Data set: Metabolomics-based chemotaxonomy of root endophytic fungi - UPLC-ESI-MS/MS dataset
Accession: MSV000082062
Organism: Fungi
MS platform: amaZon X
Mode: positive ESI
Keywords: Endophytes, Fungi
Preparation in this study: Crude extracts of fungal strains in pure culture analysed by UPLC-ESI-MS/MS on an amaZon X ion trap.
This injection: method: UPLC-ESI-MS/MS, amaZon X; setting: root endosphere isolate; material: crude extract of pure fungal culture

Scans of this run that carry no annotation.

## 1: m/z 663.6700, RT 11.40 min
543.3665 <1.000>
544.3400 <0.346>
545.3338 <0.063>
583.2859 <0.062>

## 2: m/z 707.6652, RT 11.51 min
525.2100 <0.176>
526.2351 <0.057>
543.3262 <0.033>
587.3704 <1.000>
588.3634 <0.333>
589.3187 <0.080>
663.4614 <0.039>
673.3586 <0.031>
690.3356 <0.033>
705.3806 <0.033>

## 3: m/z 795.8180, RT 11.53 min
339.2799 <0.069>
342.1474 <0.092>
360.1303 <0.334>
378.1256 <0.117>
458.0887 <0.377>
613.2734 <0.073>
631.3469 <0.066>
675.4177 <1.000>
676.4003 <0.423>
677.4429 <0.097>
776.4479 <0.101>
778.3431 <0.816>
779.2813 <0.070>
787.3064 <0.060>

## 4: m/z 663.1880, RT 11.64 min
218.1354 <0.168>
236.0901 <0.065>
336.1523 <0.794>
337.1416 <0.118>
354.2032 <0.069>
449.1885 <0.255>
450.2696 <0.073>
543.3008 <0.549>
544.3273 <0.120>
549.2379 <1.000>
550.2235 <0.237>
551.3690 <0.087>
583.4280 <0.055>
605.3901 <0.055>

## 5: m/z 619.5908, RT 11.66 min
221.2090 <0.052>
348.9662 <0.048>
437.1615 <0.194>
499.3092 <1.000>
500.3119 <0.258>
501.2938 <0.057>
504.1417 <0.045>
521.1409 <0.043>
539.2775 <0.186>
540.5813 <0.065>
575.3900 <0.041>
600.3699 <0.095>
601.1981 <0.046>
603.3101 <0.064>

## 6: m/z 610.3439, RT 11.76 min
314.0768 <0.036>
328.0787 <0.047>
330.1086 <0.216>
331.1445 <0.048>
332.0893 <1.000>
333.0914 <0.313>

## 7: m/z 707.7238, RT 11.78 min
328.1251 <0.147>
330.0575 <0.190>
332.0441 <0.161>
335.0786 <0.187>
337.0862 <0.128>
351.1980 <0.203>
352.1295 <0.228>
561.2382 <0.126>
581.3715 <0.161>
587.3474 <1.000>
588.3218 <0.227>
593.2010 <0.112>
688.2590 <0.108>
690.1722 <0.221>

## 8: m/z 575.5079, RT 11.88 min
239.0658 <0.110>
310.1780 <0.164>
333.1035 <0.098>
393.1746 <0.097>
455.2923 <1.000>
456.3243 <0.444>
477.2148 <0.104>
495.2479 <0.169>
517.5235 <0.133>
531.2537 <0.097>
555.2508 <0.107>
556.3965 <0.172>
556.6058 <0.113>
558.2989 <0.224>

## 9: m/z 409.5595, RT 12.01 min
207.1215 <0.054>
213.1053 <0.106>
221.1118 <0.045>
239.1167 <0.047>
249.1199 <0.047>
253.1430 <0.055>
265.1230 <0.051>
267.1341 <1.000>
268.1345 <0.430>
269.1675 <0.083>
295.1269 <0.066>
321.1810 <0.055>
391.2766 <0.211>
392.2980 <0.078>

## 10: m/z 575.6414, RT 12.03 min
380.3282 <0.254>
413.3963 <0.280>
455.3391 <0.567>
456.3195 <0.370>
470.1683 <0.267>
476.2254 <1.000>
477.2141 <0.550>
494.2972 <0.259>
514.2360 <0.293>
529.0176 <0.246>
530.2690 <0.267>
556.2406 <0.343>
558.4434 <0.331>
559.2178 <0.386>

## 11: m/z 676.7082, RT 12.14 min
218.0956 <0.171>
336.1539 <0.886>
337.0462 <0.211>
350.1256 <0.459>
351.2094 <0.143>
354.1985 <0.116>
450.3001 <0.081>
463.2089 <0.323>
481.2836 <0.089>
549.2025 <0.456>
549.4092 <0.078>
550.2464 <0.101>
563.2565 <1.000>
564.2420 <0.273>

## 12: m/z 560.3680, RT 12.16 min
222.0342 <0.121>
238.1081 <0.134>
304.0716 <0.156>
306.0968 <1.000>
307.1656 <0.137>
308.1047 <0.893>
427.1715 <0.124>
439.2753 <0.173>
440.2318 <0.134>
505.3681 <0.111>
541.4196 <0.200>
542.2510 <0.232>
543.2135 <0.266>
544.1963 <0.219>

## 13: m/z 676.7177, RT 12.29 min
336.1287 <0.383>
350.1304 <0.367>
449.2030 <0.166>
463.2189 <0.167>
549.1440 <0.287>
557.3988 <1.000>
558.4141 <0.199>
563.2652 <0.693>
564.2449 <0.221>
595.2100 <0.217>
597.2115 <0.195>
657.3160 <0.276>
658.2518 <0.227>
659.3627 <0.294>

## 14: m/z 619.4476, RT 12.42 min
437.2298 <0.037>
485.2014 <0.128>
499.3314 <0.218>
500.3217 <0.070>
601.2227 <1.000>
602.1969 <0.365>
603.2272 <0.126>

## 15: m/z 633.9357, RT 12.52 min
319.2753 <0.086>
339.1205 <0.104>
349.9495 <0.252>
350.1472 <0.083>
350.9296 <0.091>
365.9139 <0.119>
366.2748 <0.158>
395.2368 <1.000>
396.1982 <0.460>
397.1149 <0.243>
575.3270 <0.103>
615.4500 <0.400>
616.3698 <0.190>
617.3743 <0.140>

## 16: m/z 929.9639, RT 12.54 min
311.1398 <0.257>
383.1807 <0.106>
425.2086 <0.554>
426.2051 <0.104>
455.2054 <0.130>
497.1629 <1.000>
498.2119 <0.226>
527.1568 <0.076>
569.1990 <0.083>
683.2775 <0.057>
815.3572 <0.275>
816.3038 <0.107>
911.3972 <0.147>
912.3931 <0.078>

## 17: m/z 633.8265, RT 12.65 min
335.1221 <0.266>
337.2582 <0.360>
349.0518 <0.266>
350.0029 <0.400>
395.1398 <0.375>
396.2949 <0.307>
437.2696 <0.282>
467.2277 <0.357>
493.2878 <0.392>
597.3776 <0.358>
614.3193 <0.516>
615.3169 <1.000>
616.3680 <0.387>
617.2691 <0.841>

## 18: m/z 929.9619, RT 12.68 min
311.0931 <0.188>
383.2072 <0.103>
425.1970 <0.472>
426.1397 <0.104>
455.1704 <0.185>
497.2015 <1.000>
498.2034 <0.227>
527.1479 <0.151>
551.2224 <0.086>
569.1801 <0.167>
815.3548 <0.273>
816.2473 <0.121>
911.3695 <0.268>
912.3669 <0.100>

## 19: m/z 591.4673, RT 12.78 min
411.3404 <1.000>
412.3412 <0.241>
429.3366 <0.196>
430.3323 <0.050>
553.3843 <0.034>
554.3909 <0.034>

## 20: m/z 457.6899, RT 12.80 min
212.2312 <0.233>
315.0826 <0.097>
366.4348 <1.000>
367.3750 <0.281>
376.1128 <0.106>
396.2961 <0.082>
397.2877 <0.331>
397.4673 <0.155>
421.2539 <0.140>
438.3708 <0.169>
439.2789 <0.085>
439.4714 <0.069>
440.4408 <0.081>
441.4493 <0.078>

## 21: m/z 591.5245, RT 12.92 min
411.3550 <1.000>
412.3350 <0.362>
413.2514 <0.124>
429.3368 <0.192>
430.4034 <0.065>
495.2402 <0.084>
545.2535 <0.078>
553.3611 <0.208>
554.3668 <0.348>
555.2791 <0.079>
572.3928 <0.058>
573.2351 <0.103>
574.2197 <0.088>
575.2046 <0.057>

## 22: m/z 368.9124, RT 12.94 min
242.9287 <0.170>
269.9593 <0.178>
284.9997 <0.156>
287.9281 <0.171>
296.2864 <1.000>
297.3038 <0.635>
299.2405 <0.151>
322.1467 <0.278>
324.1335 <0.225>
327.1026 <0.301>
349.3353 <0.326>
350.2181 <0.212>
351.3219 <0.310>
352.2735 <0.151>

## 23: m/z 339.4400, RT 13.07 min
111.0975 <0.072>
163.1836 <0.058>
181.0436 <0.125>
191.2445 <0.078>
199.1715 <0.132>
223.0712 <0.062>
227.1006 <0.060>
241.1989 <0.073>
255.2012 <0.081>
269.1049 <0.077>
303.2762 <0.279>
304.2485 <0.087>
321.2445 <1.000>
322.3049 <0.181>

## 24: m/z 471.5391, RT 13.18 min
142.9030 <0.458>
351.3921 <0.211>
359.1163 <0.113>
371.2296 <0.108>
391.2688 <1.000>
392.2568 <0.356>
435.9645 <0.068>
439.7092 <0.203>
446.7717 <0.067>
448.1783 <0.093>
450.4484 <0.076>
452.3279 <0.198>
453.1512 <0.087>
453.2984 <0.061>

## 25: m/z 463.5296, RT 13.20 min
337.1320 <0.567>
355.2076 <1.000>
356.1474 <0.300>
357.1718 <0.328>
421.2586 <0.272>
436.4603 <0.229>
439.2030 <0.287>
444.2968 <0.275>
445.2562 <0.282>
446.2381 <0.566>
447.2604 <0.269>
459.7099 <0.316>
461.1825 <0.234>
461.7994 <0.216>

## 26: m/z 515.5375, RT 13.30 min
395.2894 <1.000>
396.3523 <0.198>
435.3095 <0.224>
436.2320 <0.031>

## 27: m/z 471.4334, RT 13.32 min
142.9041 <0.194>
188.1242 <0.081>
341.1938 <0.079>
351.2645 <0.151>
370.2098 <0.055>
380.2440 <0.069>
386.2721 <0.087>
391.2730 <1.000>
392.2867 <0.265>
412.4297 <0.086>
424.2203 <0.072>
452.8072 <0.112>
453.3365 <0.094>
455.1840 <0.079>

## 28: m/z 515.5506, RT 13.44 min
240.2060 <0.064>
284.1678 <0.070>
336.9600 <0.063>
395.3114 <1.000>
396.3261 <0.163>
411.3425 <0.064>
422.4778 <0.209>
435.3391 <0.557>
477.2247 <0.062>
478.3734 <0.082>
479.3239 <0.111>
496.3419 <0.066>
497.0967 <0.188>
497.3362 <0.068>

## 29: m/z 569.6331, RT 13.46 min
287.0869 <0.149>
371.1164 <0.073>
383.1224 <0.043>
489.2487 <0.067>
491.2396 <1.000>
495.3344 <0.047>
523.1840 <0.049>
524.1318 <0.049>
533.2719 <0.053>
550.2681 <0.063>
551.4017 <0.140>
552.3455 <0.084>
553.1965 <0.039>
559.3019 <0.075>

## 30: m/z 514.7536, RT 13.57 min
240.2768 <0.308>
241.2314 <0.037>
422.4764 <1.000>
435.3810 <0.076>

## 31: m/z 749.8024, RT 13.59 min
381.2346 <0.037>
390.7406 <0.042>
566.7772 <0.045>
567.3536 <0.261>
567.8224 <0.521>
568.2719 <1.000>
568.7966 <0.500>
569.2705 <0.214>
569.7039 <0.056>
571.2759 <0.049>
669.4265 <0.054>
709.2722 <0.109>
709.4295 <0.034>
731.5585 <0.043>

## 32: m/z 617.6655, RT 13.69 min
261.0220 <0.356>
308.3015 <0.773>
310.2925 <0.378>
346.0954 <0.226>
459.2193 <0.224>
499.3542 <0.442>
535.1554 <0.333>
536.2615 <1.000>
537.1589 <0.501>
575.1785 <0.285>
597.9089 <0.353>
598.4487 <0.347>
599.3959 <0.382>
608.2097 <0.247>

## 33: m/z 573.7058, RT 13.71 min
349.0881 <0.335>
455.2939 <0.634>
491.2283 <0.442>
492.1798 <0.489>
511.3979 <0.327>
527.2098 <0.326>
529.4097 <0.354>
535.2644 <0.523>
536.2791 <0.411>
553.3936 <0.559>
554.2573 <0.601>
555.3506 <0.428>
556.4275 <0.682>
569.2853 <1.000>

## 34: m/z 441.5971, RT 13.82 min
149.0899 <0.546>
159.0749 <0.744>
161.0863 <0.586>
173.1409 <0.701>
189.1846 <1.000>
212.0843 <0.502>
216.1069 <0.715>
231.1156 <0.587>
233.1457 <0.962>
259.1511 <0.735>
356.1550 <0.526>
405.3383 <0.609>
423.0220 <0.545>
423.2878 <0.877>

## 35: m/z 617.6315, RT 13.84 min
322.0893 <0.191>
339.0312 <0.454>
483.2795 <0.176>
499.3743 <0.836>
500.4147 <0.218>
529.3286 <0.198>
536.2629 <0.665>
537.2906 <1.000>
538.2045 <0.239>
539.2003 <0.253>
573.2463 <0.177>
598.3137 <0.427>
599.5290 <0.176>
601.2776 <0.198>

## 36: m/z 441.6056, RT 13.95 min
171.0449 <0.254>
187.0530 <0.225>
207.1170 <0.256>
225.0870 <0.217>
233.2277 <0.291>
288.9425 <0.231>
307.1044 <0.251>
396.7406 <0.350>
405.3161 <0.309>
418.1559 <0.298>
422.3169 <0.723>
422.8803 <0.714>
423.2186 <1.000>
424.2709 <0.608>

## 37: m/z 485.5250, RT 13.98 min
255.1696 <0.202>
305.1334 <0.311>
345.1464 <0.211>
387.1780 <0.191>
427.2871 <0.548>
428.3275 <0.207>
439.2116 <0.194>
443.2441 <0.432>
444.1229 <0.337>
445.2946 <1.000>
462.7941 <0.195>
463.3898 <0.204>
466.5555 <0.493>
467.3706 <0.488>

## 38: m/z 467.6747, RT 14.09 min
283.1461 <0.632>
327.1683 <0.634>
336.1406 <0.361>
355.2023 <0.393>
363.2625 <0.353>
368.2690 <0.533>
409.2602 <0.743>
425.1493 <0.333>
427.2349 <0.692>
448.3264 <0.884>
449.3289 <1.000>
450.1405 <0.349>
450.9945 <0.393>
451.2714 <0.776>

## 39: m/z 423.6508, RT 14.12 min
187.1404 <0.224>
195.1253 <0.248>
251.0931 <0.239>
261.2089 <0.409>
271.1163 <0.369>
337.0847 <0.272>
382.1470 <0.241>
384.1729 <0.239>
400.3340 <0.320>
400.9877 <0.462>
405.2625 <0.767>
406.2951 <1.000>
406.4580 <0.278>
407.3845 <0.372>

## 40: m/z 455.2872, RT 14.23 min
244.2288 <0.138>
274.0451 <0.074>
278.2443 <0.085>
323.2607 <0.086>
324.2826 <1.000>
325.3155 <0.298>
350.3747 <0.242>
351.4342 <0.082>
382.3896 <0.238>
396.3860 <0.811>
397.3727 <0.114>
435.3376 <0.073>
437.4625 <0.089>
441.4110 <0.086>

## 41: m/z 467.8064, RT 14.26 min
198.9744 <0.176>
225.0515 <0.196>
239.1109 <1.000>
283.1514 <0.159>
337.0296 <0.178>
338.1307 <0.192>
339.1674 <0.304>
355.0305 <0.249>
407.2572 <0.978>
423.2380 <0.163>
427.1822 <0.652>
448.4905 <0.173>
449.2818 <0.261>
451.2642 <0.406>

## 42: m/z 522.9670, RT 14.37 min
255.0983 <0.112>
268.2530 <0.058>
270.3353 <0.998>
271.3224 <0.156>
273.0216 <0.051>
296.2943 <0.056>
297.2722 <0.051>
298.2929 <1.000>
299.2846 <0.146>
300.3272 <0.073>
322.0224 <0.052>
456.2720 <0.047>
463.2121 <0.051>
504.3030 <0.050>

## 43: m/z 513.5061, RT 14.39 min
256.2270 <0.171>
283.2581 <0.223>
301.1978 <0.137>
347.2838 <0.158>
369.2224 <0.277>
427.2326 <0.819>
455.2450 <0.321>
473.0724 <0.254>
477.2946 <0.179>
479.3221 <1.000>
494.4396 <0.200>
495.3027 <0.265>
496.2278 <0.143>
511.2833 <0.409>

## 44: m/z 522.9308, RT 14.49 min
255.2295 <0.244>
270.3014 <0.683>
297.0791 <0.087>
297.2982 <0.096>
298.3236 <1.000>
299.3376 <0.176>
368.4541 <0.084>
375.2354 <0.086>
417.2634 <0.110>
419.2791 <0.150>
465.3682 <0.319>
477.2770 <0.092>
503.2365 <0.101>
505.3754 <0.083>

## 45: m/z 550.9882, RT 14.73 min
296.3591 <0.073>
297.1012 <0.119>
298.3297 <1.000>
299.3280 <0.241>
393.1083 <0.056>
433.3802 <0.061>
461.3306 <0.088>
462.3460 <0.061>
465.1935 <0.075>
491.3849 <0.190>
492.3544 <0.083>
493.2627 <0.058>
533.1149 <0.063>
535.3710 <0.165>

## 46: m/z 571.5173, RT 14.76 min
331.1606 <0.085>
371.1176 <0.076>
372.2693 <0.035>
429.1751 <0.043>
473.2841 <0.063>
511.3297 <0.041>
513.3809 <0.128>
535.4059 <0.075>
536.2838 <0.062>
537.3511 <1.000>
542.3154 <0.046>
552.3154 <0.035>
553.1903 <0.093>
569.3491 <0.250>

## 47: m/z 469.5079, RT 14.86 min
217.0759 <0.845>
227.0822 <1.000>
270.1365 <0.443>
283.1716 <0.773>
316.1156 <0.461>
329.1170 <0.465>
339.1731 <0.635>
343.2405 <0.625>
356.9847 <0.482>
407.1156 <0.663>
420.2288 <0.888>
448.3387 <0.482>
450.4475 <0.521>
453.0539 <0.440>

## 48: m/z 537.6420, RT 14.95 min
197.0759 <0.144>
213.0952 <0.129>
255.1199 <1.000>
256.1484 <0.161>
497.2081 <0.074>

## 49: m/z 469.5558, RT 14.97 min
175.1429 <0.311>
237.0655 <0.308>
238.0577 <0.328>
283.1260 <0.582>
328.2046 <0.461>
339.1187 <1.000>
384.1654 <0.297>
407.2513 <0.296>
420.3636 <0.332>
425.3069 <0.306>
433.3006 <0.397>
450.3461 <0.822>
450.7657 <0.380>
451.2386 <0.849>

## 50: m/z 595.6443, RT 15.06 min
213.0982 <0.032>
255.1248 <0.274>
271.1057 <0.176>
313.1639 <1.000>
314.1659 <0.106>

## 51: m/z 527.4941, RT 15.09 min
237.1196 <0.057>
255.0942 <0.296>
256.1231 <0.249>
327.1889 <0.260>
372.1682 <0.057>
433.2984 <0.224>
434.3503 <0.081>
440.0219 <0.058>
447.2351 <0.066>
491.3335 <1.000>
492.3433 <0.259>
493.3447 <0.107>
509.2747 <0.197>
510.3405 <0.068>

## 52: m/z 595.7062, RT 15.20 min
255.1241 <0.289>
256.1428 <0.032>
271.1232 <0.112>
272.1519 <0.035>
313.1516 <1.000>
314.1266 <0.163>

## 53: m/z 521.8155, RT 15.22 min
199.9890 <0.046>
206.2094 <0.040>
239.0509 <0.641>
240.0252 <0.046>
263.1752 <0.042>
403.2968 <0.082>
435.3040 <0.076>
438.3709 <0.048>
461.3498 <1.000>
462.4105 <0.293>
481.2108 <0.046>
482.2833 <0.051>
504.2448 <0.049>
512.1295 <0.085>

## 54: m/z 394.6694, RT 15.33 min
134.1058 <1.000>
135.1215 <0.125>
252.1360 <0.038>
282.2075 <0.112>
322.2389 <0.269>
323.2120 <0.323>
324.2697 <0.068>

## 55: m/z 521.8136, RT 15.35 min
208.1468 <0.087>
239.1475 <0.696>
270.3059 <0.106>
293.1551 <0.097>
306.1157 <0.111>
421.1848 <0.118>
452.2726 <0.103>
461.3450 <1.000>
462.3065 <0.311>
463.2467 <0.154>
464.4827 <0.096>
477.2509 <0.111>
503.1201 <0.144>
505.4501 <0.197>

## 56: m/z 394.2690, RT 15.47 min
134.0664 <0.162>
199.0798 <0.050>
211.0849 <0.061>
225.1490 <0.056>
227.1519 <0.047>
251.1218 <0.103>
253.1181 <0.045>
267.1418 <0.237>
268.1189 <1.000>
269.1476 <0.384>
322.2416 <0.056>
323.2530 <0.082>
335.2865 <0.099>
375.2790 <0.066>

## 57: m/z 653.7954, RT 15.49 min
271.1429 <0.117>
313.1547 <0.399>
314.1834 <0.082>
329.1351 <0.255>
330.0824 <0.036>
371.2431 <1.000>
372.2038 <0.149>

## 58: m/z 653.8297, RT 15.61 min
271.1405 <0.100>
313.1561 <0.354>
314.2076 <0.053>
329.1690 <0.219>
371.2331 <1.000>
372.1890 <0.214>

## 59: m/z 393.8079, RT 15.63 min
134.1085 <0.413>
211.1507 <0.157>
251.1216 <0.252>
267.0878 <0.283>
268.1360 <1.000>
269.1957 <0.457>
280.8036 <0.153>
283.2553 <0.132>
297.3287 <0.157>
309.1694 <0.170>
322.2665 <0.142>
323.2659 <0.183>
335.3071 <0.137>
377.2193 <0.245>

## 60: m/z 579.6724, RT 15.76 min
255.0089 <0.070>
297.1364 <0.407>
298.1195 <0.081>
461.3951 <0.128>
477.3921 <0.141>
479.4594 <0.090>
506.2717 <0.082>
519.3082 <1.000>
520.3734 <0.323>
521.2839 <0.156>
547.2098 <0.097>
554.8036 <0.082>
559.1169 <0.075>
562.3986 <0.168>
